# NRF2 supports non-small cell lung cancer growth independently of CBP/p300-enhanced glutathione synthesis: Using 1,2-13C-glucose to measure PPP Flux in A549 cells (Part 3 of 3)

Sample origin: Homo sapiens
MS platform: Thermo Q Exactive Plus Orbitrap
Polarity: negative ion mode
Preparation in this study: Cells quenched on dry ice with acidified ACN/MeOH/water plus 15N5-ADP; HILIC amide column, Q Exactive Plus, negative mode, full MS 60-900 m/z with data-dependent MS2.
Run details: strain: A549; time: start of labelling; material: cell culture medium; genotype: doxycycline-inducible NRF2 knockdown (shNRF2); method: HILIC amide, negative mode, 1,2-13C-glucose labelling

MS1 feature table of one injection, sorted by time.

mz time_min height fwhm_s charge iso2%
154.994 6.22 1.0e5 2 - -
96.968 6.22 1.6e6 2 - -
125.899 6.22 2.4e5 5 - -
217.011 6.22 1.4e5 4 - -
155.007 6.22 8.0e4 7 - -
112.954 6.22 3.1e5 42 - -
329.030 6.23 1.5e5 35 - -
96.968 6.24 1.6e6 1 - -
146.907 6.24 9.8e4 6 - -
137.026 6.25 7.2e4 6 - -
60.001 6.25 1.5e5 5 - -
76.969 6.25 1.1e5 6 - -
365.054 6.26 2.0e5 29 - -
147.029 6.26 1.3e5 95 - -
125.899 6.27 2.9e5 4 - -
217.011 6.27 1.3e5 2 - -
282.545 6.27 7.3e4 2 - -
117.927 6.27 8.0e5 11 - -
135.944 6.27 5.6e5 12 - -
384.389 6.28 7.0e4 3 - -
65.013 6.28 8.1e5 28 - -
217.106 6.29 7.0e4 8 - -
164.011 6.29 2.1e5 47 2 -
243.033 6.33 1.3e5 6 - -
60.019 6.33 2.1e5 3 - -
155.063 6.33 8.8e4 7 - -
365.556 6.33 8.7e4 11 - -
123.901 6.34 6.2e5 8 - -
282.796 6.34 8.0e4 1 - -
217.011 6.36 1.2e5 1 - -
96.968 6.36 1.5e6 2 - -
125.899 6.37 2.4e5 6 - -
377.731 6.37 7.3e4 2 - -
117.927 6.37 7.6e5 2 - -
137.026 6.37 8.3e4 3 - -
176.842 6.37 7.1e4 6 - -
243.368 6.38 7.7e4 4 - -
76.969 6.39 1.1e5 32 - -
115.039 6.39 4.9e5 70 - -
61.019 6.39 1.7e5 3 - -
